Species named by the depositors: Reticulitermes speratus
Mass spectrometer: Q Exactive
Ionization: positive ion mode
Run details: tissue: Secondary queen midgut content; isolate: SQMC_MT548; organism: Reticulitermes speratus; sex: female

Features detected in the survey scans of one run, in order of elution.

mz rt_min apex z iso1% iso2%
372.8830 38.14 2.4e4 - - -
348.0709 38.14 2.3e4 - - -
653.4149 38.14 2.2e4 - - -
614.5483 38.18 1.0e5 1 45 -
733.5380 38.18 3.7e4 - - -
243.0426 38.18 2.6e4 - - -
770.6510 38.21 9.3e4 1 55 14
607.4702 38.21 9.2e4 1 35 -
586.5410 38.21 8.8e4 - - -
591.4967 38.21 4.9e4 - - -
798.5438 38.21 2.6e4 - - -
792.5834 38.21 2.6e4 - - -
273.0620 38.21 2.3e4 - - -
806.4864 38.24 5.7e4 - - -
667.5278 38.24 5.4e4 1 38 -
814.5276 38.24 5.2e4 1 38 -
919.6590 38.24 4.5e4 - - -
728.6045 38.24 3.9e4 1 49 -
713.6124 38.24 3.7e4 - - -
631.4915 38.24 3.7e4 - - -
852.4847 38.24 2.4e4 - - -
281.0999 38.28 3.3e4 - - -
829.6525 38.28 3.1e4 - - -
293.8840 38.28 3.0e4 - - -
828.6481 38.28 3.0e4 - - -
756.5892 38.31 5.3e4 - - -
798.6816 38.35 6.5e4 1 49 -
251.0369 38.35 3.2e4 - - -
638.5359 38.35 3.0e4 - - -
754.6197 38.35 2.6e4 - - -
446.1205 38.35 2.4e4 - - -
824.6534 38.38 3.3e4 - - -
912.7083 38.38 3.2e4 1 92 -
760.6968 38.38 3.0e4 - - -
236.1129 38.38 2.6e4 - - -
530.5147 38.41 5.6e4 1 25 -
819.6109 38.41 5.4e4 1 44 -
318.9075 38.41 4.1e4 - - -
582.5831 38.41 3.8e4 - - -
332.2794 38.41 3.7e4 - - -
679.4826 38.41 2.5e4 - - -
1295.3666 38.41 2.4e4 1 113 -
703.5414 38.41 2.2e4 - - -
502.5196 38.44 4.8e4 - - -
507.4751 38.44 4.1e4 - - -
574.9030 38.44 3.0e4 - - -
386.2536 38.44 2.6e4 - - -
304.2337 38.48 4.5e4 - - -
776.5524 38.48 3.3e4 - - -
650.5724 38.48 3.1e4 - - -
671.5014 38.48 2.9e4 - - -
431.2383 38.48 2.5e4 - - -
770.5464 38.51 1.2e5 1 59 23
769.5960 38.51 8.4e4 - - -
793.6679 38.51 7.7e4 - - -
742.6196 38.51 5.2e4 - - -
814.5962 38.51 5.0e4 - - -
817.5952 38.51 4.5e4 - - -
797.5685 38.51 3.0e4 - - -
323.9571 38.51 2.4e4 - - -
846.6312 38.51 2.4e4 - - -
591.4963 38.54 1.2e5 1 30 -
800.6539 38.54 9.2e4 1 59 21
220.9346 38.54 5.9e4 - - -
781.5938 38.54 3.4e4 - - -
862.3281 38.54 2.8e4 - - -
375.0061 38.54 2.6e4 - - -
860.3271 38.54 2.6e4 - - -
861.3275 38.54 2.6e4 - - -
825.6563 38.54 2.2e4 - - -
664.5517 38.57 8.8e4 1 50 -
686.4840 38.57 3.0e4 - - -
797.6696 38.57 2.9e4 - - -
556.5302 38.57 2.7e4 - - -
659.4066 38.57 2.6e4 - - -
679.4320 38.61 9.0e4 1 57 -
624.5929 38.61 7.1e4 1 51 -
770.5993 38.61 4.8e4 - - -
646.5744 38.61 3.1e4 - - -
791.5622 38.61 2.4e4 - - -
711.4966 38.64 8.2e4 1 57 -
723.4962 38.64 7.3e4 1 48 -
710.5938 38.64 5.3e4 - - -
845.6259 38.64 4.1e4 - - -
824.6958 38.64 3.9e4 - - -
294.8671 38.64 2.9e4 - - -
361.9127 38.64 2.7e4 - - -
313.1433 38.64 2.3e4 - - -
378.9781 38.64 2.2e4 - - -
617.5647 38.67 5.3e4 - - -
777.5640 38.67 5.1e4 - - -
349.9972 38.67 3.2e4 - - -
372.1258 38.67 2.5e4 - - -
854.6037 38.67 2.4e4 - - -
595.5296 38.70 1.1e5 1 40 -
819.6844 38.70 1.0e5 1 47 -
685.5002 38.70 9.4e4 - - -
265.1321 38.70 9.1e4 - - -
677.4936 38.70 6.4e4 - - -
757.6382 38.70 5.8e4 - - -
784.6646 38.70 5.5e4 1 66 -
691.4448 38.70 5.3e4 - - -
656.5640 38.70 4.4e4 - - -
717.4473 38.70 4.0e4 - - -
708.4990 38.70 4.0e4 - - -
747.5540 38.70 3.9e4 - - -
768.6351 38.70 3.1e4 - - -
255.2317 38.70 2.4e4 - - -
679.4821 38.73 1.2e5 1 61 -
701.4735 38.73 1.2e5 1 40 -
657.5075 38.73 6.7e4 - - -
658.5105 38.73 6.3e4 - - -
778.5727 38.73 5.8e4 1 63 -
726.6244 38.73 5.6e4 1 57 -
694.4473 38.73 4.2e4 - - -
794.5461 38.73 3.9e4 - - -
747.4711 38.73 3.7e4 - - -
332.9596 38.73 3.2e4 - - -
724.6095 38.73 3.0e4 - - -
233.0934 38.73 2.6e4 - - -
775.5714 38.73 2.6e4 - - -
305.2155 38.77 3.3e4 - - -
241.2161 38.77 2.4e4 - - -
782.6069 38.80 1.2e5 1 39 -
744.5904 38.80 6.4e4 1 55 -
626.5721 38.80 3.6e4 - - -
225.1022 38.83 4.3e4 - - -
659.5598 38.86 1.1e5 - - -
304.2665 38.86 9.1e4 - - -
533.3411 38.86 7.9e4 - - -
696.4380 38.86 5.1e4 - - -
433.2145 38.86 2.8e4 - - -
683.5247 38.90 1.3e5 - - -
682.5781 38.90 1.3e5 1 64 -
721.4683 38.90 1.3e5 - - -
511.8295 38.90 1.1e5 2 34 -
638.6438 38.90 1.0e5 - - -
756.6352 38.90 1.0e5 - - -
694.5988 38.90 9.2e4 - - -
763.4813 38.90 8.4e4 - - -
468.3048 38.90 8.4e4 - - -
570.4580 38.90 7.9e4 - - -
420.3192 38.90 6.1e4 - - -
733.4339 38.90 5.6e4 - - -
251.1277 38.90 5.5e4 - - -
446.2913 38.90 5.3e4 - - -
379.2489 38.90 5.1e4 - - -
795.4774 38.90 5.1e4 - - -
223.0637 38.90 4.8e4 - - -
843.6110 38.90 4.7e4 - - -
246.1700 38.90 4.4e4 - - -
350.3265 38.90 4.3e4 - - -
422.1029 38.90 4.1e4 - - -
249.2061 38.90 4.1e4 - - -
477.2234 38.90 3.7e4 - - -
357.2356 38.90 3.6e4 - - -
343.1643 38.90 3.5e4 - - -
614.1816 38.90 3.0e4 - - -
328.2846 38.90 2.8e4 - - -
750.6250 38.93 1.2e5 1 48 -
616.5650 38.93 1.2e5 1 56 -
576.5707 38.93 1.2e5 - - -
691.5089 38.93 1.1e5 - - -
689.5205 38.93 6.5e4 - - -
321.2465 38.93 5.8e4 - - -
779.4554 38.93 5.7e4 - - -
320.2066 38.93 5.5e4 - - -
283.2253 38.93 5.3e4 - - -
273.1848 38.93 5.1e4 - - -
423.7769 38.93 4.9e4 - - -
760.4520 38.93 4.3e4 - - -
386.2535 38.93 3.5e4 - - -
316.0016 38.93 3.0e4 - - -
239.1641 38.93 3.0e4 - - -
681.2538 38.93 3.0e4 - - -
228.2322 38.96 1.0e5 - - -
850.7140 38.96 9.2e4 - - -
723.4710 38.96 7.1e4 - - -
771.5542 38.96 5.6e4 - - -
871.6429 38.96 5.2e4 - - -
285.9690 38.96 5.1e4 - - -
357.2999 38.96 4.7e4 - - -
238.0637 38.96 4.1e4 - - -
269.2473 38.96 3.7e4 - - -
230.1237 38.96 3.6e4 - - -
335.2218 38.96 3.5e4 - - -
328.0815 38.96 3.5e4 - - -
415.1753 38.96 2.5e4 - - -
830.5997 39.00 5.6e4 - - -
490.3181 39.00 4.7e4 - - -
378.9780 39.00 3.7e4 - - -
446.1206 39.00 2.7e4 - - -
770.6528 39.04 7.3e4 1 58 -
803.5797 39.04 6.6e4 - - -
787.6058 39.04 5.9e4 - - -
414.2697 39.04 5.1e4 - - -
458.1617 39.04 5.0e4 - - -
855.6700 39.04 5.0e4 - - -
812.5539 39.04 3.9e4 - - -
621.4864 39.07 8.0e4 1 48 -
